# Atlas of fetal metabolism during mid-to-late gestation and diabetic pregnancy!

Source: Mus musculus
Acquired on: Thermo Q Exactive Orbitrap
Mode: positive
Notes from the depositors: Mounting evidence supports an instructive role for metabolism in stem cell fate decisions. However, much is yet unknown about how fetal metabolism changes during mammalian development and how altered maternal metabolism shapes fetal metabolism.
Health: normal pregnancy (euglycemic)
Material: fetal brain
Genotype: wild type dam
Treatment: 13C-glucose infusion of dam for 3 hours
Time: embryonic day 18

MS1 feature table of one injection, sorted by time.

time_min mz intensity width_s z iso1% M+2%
22.34 217.0808 4.4e3 34 - - -
22.34 171.0877 4.0e3 30 - - -
22.39 212.1752 3.0e4 44 - - -
22.39 212.1235 2.3e4 30 - - -
22.39 212.0738 2.1e4 24 - - -
22.39 165.0667 1.7e4 199 - - -
22.39 282.9714 1.3e4 158 - - -
22.39 139.0287 1.2e4 210 - - -
22.39 118.0053 5.8e3 148 - - -
22.39 180.0857 5.7e3 166 - - -
22.39 112.0503 4.1e3 27 - - -
22.39 352.9349 3.9e3 20 - - -
22.45 212.1106 1.7e4 127 - - -
22.45 162.0445 1.2e4 244 - - -
22.45 143.0478 8.1e3 200 - - -
22.45 225.0191 5.8e3 117 - - -
22.45 188.0235 5.7e3 72 - - -
22.45 216.1220 5.5e3 99 - - -
22.45 138.0699 5.3e3 138 - - -
22.45 118.0496 4.4e3 20 - - -
22.50 166.0454 9.2e4 227 - - -
22.50 182.0228 5.6e4 217 - - -
22.50 212.0096 1.8e4 17 - - -
22.50 195.9762 1.6e4 140 - - -
22.50 143.0296 8.1e3 207 - - -
22.56 140.9964 1.7e4 210 - - -
22.56 375.9231 5.8e3 134 - - -
22.56 179.0096 4.6e3 27 - - -
22.61 141.0502 5.7e4 206 - - -
22.61 122.0059 5.1e4 165 - - -
22.61 97.9913 3.6e4 186 - - -
22.61 212.0127 2.9e4 17 - - -
22.61 197.0080 1.6e4 145 - - -
22.61 96.9573 1.5e4 159 - - -
22.61 157.0277 1.2e4 176 - - -
22.61 220.9183 7.3e3 148 - - -
22.61 260.9107 6.7e3 148 - - -
22.61 267.9750 5.3e3 31 - - -
22.61 166.1430 4.6e3 96 - - -
22.67 186.9432 5.9e4 165 - - -
22.67 120.9719 4.9e4 165 - - -
22.67 135.0661 4.8e4 189 - - -
22.67 137.9832 4.3e4 165 - - -
22.67 202.9207 4.3e4 162 - - -
22.67 162.9282 3.4e4 165 - - -
22.67 274.0554 3.0e4 158 - - -
22.67 275.0894 2.6e4 154 - - -
22.67 203.9548 2.5e4 165 - - -
22.67 226.9352 2.0e4 165 - - -
22.67 136.9492 2.0e4 162 - - -
22.67 290.0330 1.9e4 158 - - -
22.67 291.0669 1.8e4 168 - - -
22.67 239.9629 1.4e4 151 - - -
22.67 223.9850 1.0e4 148 - - -
22.67 198.0960 9.5e3 158 - - -
22.67 188.9406 8.0e3 159 - - -
22.67 122.9694 6.1e3 155 - - -
22.67 219.9880 5.7e3 145 - - -
22.67 268.1024 5.3e3 148 - - -
22.73 128.9530 1.0e5 182 - - -
22.73 102.0549 2.7e4 639 - - -
22.73 163.0321 2.1e4 165 - - -
22.73 212.0772 1.6e4 44 - - -
22.73 173.1277 1.3e4 237 - - -
22.73 356.0039 1.0e4 155 - - -
22.73 115.0751 8.6e3 605 - - -
22.73 340.0270 8.2e3 155 - - -
22.78 214.0979 7.8e4 223 - - -
22.78 212.1268 7.3e4 57 - - -
22.78 209.0678 5.9e4 48 - - -
22.78 212.1045 5.8e4 78 - - -
22.78 256.0575 4.6e4 182 - - -
22.78 212.1076 2.4e4 108 - - -
22.78 196.0796 2.3e4 220 - - -
22.78 212.0323 2.2e4 40 - - -
22.78 126.0521 1.5e4 20 - - -
22.78 166.9741 1.3e4 189 - - -
22.78 243.1364 1.2e4 37 - - -
22.78 202.0676 1.0e4 158 - - -
22.78 399.2484 9.7e3 13 - - -
22.78 190.1430 8.5e3 151 - - -
22.84 212.0898 1.1e5 34 - - -
22.84 415.2091 7.6e4 20 1 24 -
22.84 304.2465 5.2e4 27 - - -
22.84 288.2516 3.3e4 23 - - -
22.84 318.2984 2.9e4 23 - - -
22.84 212.0803 2.8e4 226 - - -
22.84 374.9012 2.5e4 175 - - -
22.84 418.8907 2.1e4 171 - - -
22.84 350.3244 2.0e4 20 - - -
22.84 316.2828 1.8e4 30 - - -
22.84 378.8984 1.8e4 168 - - -
22.84 299.2564 1.5e4 30 - - -
22.84 452.8789 1.5e4 27 - - -
22.84 293.2207 1.4e4 16 - - -
22.84 482.4023 1.4e4 30 - - -
22.84 316.1864 1.3e4 13 - - -
22.84 408.3660 1.3e4 16 - - -
22.84 287.2201 1.3e4 34 - - -
22.84 373.9429 1.2e4 161 - - -
